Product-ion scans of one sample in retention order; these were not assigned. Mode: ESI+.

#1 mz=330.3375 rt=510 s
126.0438 , 22;
186.0447 , 95;
197.0952 , 13;
237.1527 , 21;
251.1873 , 62;
252.1025 , 100;
254.0219 , 14;
256.2546 , 14;
258.0446 , 48;
270.1087 , 20;
272.2998 , 33;
286.3246 , 16;
288.2946 , 48;
313.3772 , 71

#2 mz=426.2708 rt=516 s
103.0539 , 2;
105.0700 , 100;
106.0734 , 72;
107.0768 , 11;
226.1310 , 3;
227.1343 , 3;
252.1467 , 4;
253.1501 , 3;
302.1623 , 5;
303.1653 , 4;
330.1954 , 6;
331.1971 , 9

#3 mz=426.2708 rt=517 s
105.0004 , 9;
106.0055 , 7;
225.0976 , 16;
226.0676 , 36;
227.0847 , 22;
301.1307 , 19;
302.1449 , 91;
303.1011 , 100;
303.7335 , 8;
330.2380 , 6;
331.1953 , 8

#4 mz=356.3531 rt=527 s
229.2295 , 15;
230.1553 , 10;
269.1451 , 5;
320.2000 , 7;
324.3318 , 13;
338.2495 , 100;
339.3288 , 19

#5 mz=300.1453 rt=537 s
71.1001 , 9;
72.0947 , 12;
85.1129 , 10;
102.1209 , 8;
158.1805 , 8;
171.0763 , 12;
199.0623 , 8;
227.2896 , 13;
229.2176 , 11;
254.2064 , 19;
256.2919 , 26;
272.2754 , 20;
273.3369 , 27;
283.3291 , 100

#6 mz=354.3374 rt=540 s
103.1033 , 6;
175.1202 , 2;
267.1364 , 3;
285.0695 , 2;
295.2171 , 50;
296.2155 , 5;
312.3550 , 3;
313.1567 , 15;
318.1514 , 2;
319.1784 , 2;
327.2683 , 2;
336.2946 , 30;
337.2753 , 6;
354.3413 , 100

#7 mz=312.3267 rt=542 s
69.9191 , 2;
183.0466 , 3;
207.2252 , 2;
209.2025 , 4;
239.2259 , 4;
252.2852 , 4;
275.2214 , 2;
276.0533 , 10;
280.3001 , 3;
294.3059 , 100;
295.2274 , 14

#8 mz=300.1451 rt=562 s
75.0563 , 14;
96.0527 , 8;
172.1223 , 9;
177.1570 , 23;
199.1159 , 23;
213.2196 , 69;
240.1440 , 100;
255.2860 , 13;
259.0996 , 12;
271.7156 , 41

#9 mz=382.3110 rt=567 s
117.1063 , 6;
147.1010 , 4;
159.0129 , 16;
173.1875 , 15;
289.2070 , 8;
297.1619 , 4;
300.2399 , 100;
301.2584 , 18;
322.2530 , 11;
327.3839 , 4;
341.3022 , 6;
363.4304 , 5;
364.4107 , 25;
365.3250 , 11

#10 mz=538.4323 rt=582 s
271.9810 , 3;
283.2473 , 21;
520.8342 , 15;
521.4405 , 100;
522.0685 , 4

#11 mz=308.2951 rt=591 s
128.1223 , 14;
129.0422 , 45;
142.0684 , 17;
156.0441 , 23;
170.1777 , 23;
171.1012 , 53;
176.1048 , 100;
184.1354 , 16;
198.1654 , 14;
218.1289 , 56;
238.2655 , 13;
245.2116 , 31;
252.2679 , 16;
263.2089 , 19

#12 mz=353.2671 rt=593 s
151.1866 , 8;
165.1587 , 9;
171.1102 , 33;
172.2243 , 39;
173.1204 , 42;
218.2360 , 35;
219.2309 , 29;
220.2418 , 33;
221.2388 , 10;
279.2523 , 17;
317.2845 , 14;
334.2959 , 14;
335.3319 , 100;
336.2874 , 30

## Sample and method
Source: Homo sapiens
MS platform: LTQ Orbitrap Velos
Genotype: empty vector control
Strain: HEK293T cell line
Material: cultured cells (lipid extract)
Method: positive ion mode lipidomics, LC-MS/MS
Data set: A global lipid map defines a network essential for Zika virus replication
